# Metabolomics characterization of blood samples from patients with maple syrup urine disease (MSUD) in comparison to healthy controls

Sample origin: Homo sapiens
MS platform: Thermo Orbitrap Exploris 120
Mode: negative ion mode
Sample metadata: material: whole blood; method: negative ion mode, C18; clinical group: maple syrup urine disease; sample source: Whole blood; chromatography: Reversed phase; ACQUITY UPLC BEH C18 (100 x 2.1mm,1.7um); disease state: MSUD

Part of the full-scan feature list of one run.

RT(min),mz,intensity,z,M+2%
0.49,171.0275,1.0e7,1,-
0.49,352.9449,7.1e6,1,22
0.49,336.9711,6.7e6,1,15
0.49,434.9481,4.8e6,1,22
0.49,238.9940,3.7e6,-,-
0.49,450.9221,3.7e6,-,-
0.49,338.9292,3.2e6,-,-
0.49,254.9679,3.0e6,-,-
0.49,172.9858,3.0e6,-,-
0.49,322.9554,2.6e6,1,-
0.49,532.9252,2.4e6,-,-
0.49,420.9324,2.3e6,1,-
0.49,162.9570,2.1e6,-,-
0.49,128.9596,1.9e6,-,-
0.49,88.0404,1.7e6,-,-
0.49,436.9064,1.6e6,-,-
0.49,548.8992,1.6e6,-,-
0.49,448.9852,1.3e6,-,-
0.49,224.9783,1.2e6,-,-
0.49,382.9556,1.1e6,-,-
0.49,243.0389,1.1e6,-,-
0.49,240.9522,1.1e6,-,-
0.49,518.9094,1.1e6,-,-
0.49,452.9200,1.0e6,-,-
0.49,524.8546,1.0e6,-,-
0.49,146.9830,9.7e5,-,-
0.49,366.9805,9.7e5,-,-
0.49,534.8834,8.1e5,-,-
0.49,89.0244,6.2e7,1,1
0.49,217.0120,9.3e6,1,9
0.49,201.0381,6.2e6,1,-
0.49,145.0619,3.6e6,1,-
0.49,216.0279,9.2e5,-,-
0.49,246.0386,7.8e5,-,-
0.50,305.0688,8.3e6,2,-
0.50,649.1008,3.8e6,1,14
0.50,687.0566,2.6e6,1,18
0.50,118.0510,2.2e6,-,-
0.50,725.0125,1.3e6,-,-
0.50,671.0830,1.1e6,-,-
0.50,709.0385,9.9e5,-,-
0.50,633.1268,7.9e5,-,-
0.50,179.0561,1.7e7,1,1
0.50,611.1448,3.8e6,1,7
0.50,119.0350,3.2e6,-,-
0.50,71.0138,2.6e6,-,-
0.50,161.0455,2.1e6,1,-
0.50,101.0244,2.1e6,-,-
0.50,225.0616,1.7e6,-,-
0.50,298.1144,8.5e5,-,-
0.50,337.0544,8.4e5,-,-
0.51,89.0244,2.9e7,-,-
0.51,181.0718,3.4e6,-,-
0.51,87.0087,2.3e6,-,-
0.51,239.0773,1.9e6,1,-
0.51,271.1035,1.1e6,-,-
0.51,269.0878,2.3e7,1,2
0.51,78.9189,8.7e5,-,-
0.51,87.0087,1.7e7,1,-
0.51,267.0722,8.8e6,-,-
0.51,308.0988,3.2e6,-,-
0.51,199.0224,2.1e6,-,-
0.52,128.0353,1.1e7,1,-
0.52,420.9726,1.7e6,-,-
0.52,482.9729,1.3e6,-,-
0.52,458.9284,1.2e6,-,-
0.52,429.0583,8.7e5,-,-
0.52,347.0397,5.4e7,1,1
0.52,384.9957,9.3e6,1,8
0.52,154.0622,6.4e6,1,-
0.52,88.0404,5.2e6,-,-
0.52,168.0244,2.5e6,1,-
0.52,369.0218,2.1e6,-,-
0.53,306.0765,1.9e8,1,5
0.53,344.0323,2.6e7,1,8
0.53,328.0586,6.8e6,1,-
0.53,114.0561,3.8e6,-,-
0.53,145.9630,3.3e6,-,-
0.53,290.0883,3.2e6,1,-
0.53,103.0401,2.8e6,-,-
0.53,505.9886,2.3e6,1,-
0.53,381.9884,2.0e6,-,-
0.53,134.8947,1.9e6,-,-
0.53,158.9391,1.9e6,-,-
0.53,377.0857,1.7e6,-,-
0.53,307.0745,1.6e6,-,-
0.53,272.0888,1.6e6,-,-
0.53,263.4753,1.6e6,-,-
0.53,275.0539,1.5e6,-,-
0.53,116.9285,1.1e6,-,-
0.53,228.0393,1.1e6,-,-
0.53,442.0095,9.0e5,-,-
0.53,380.0091,8.3e5,-,-
0.53,366.0142,8.2e5,-,-
0.53,543.9447,7.8e5,-,-
0.53,215.0328,1.2e7,1,34
0.53,346.0558,1.2e7,1,-
0.53,256.0594,9.1e6,1,33
0.53,199.0379,8.4e6,-,-
0.53,426.0223,7.6e6,1,-
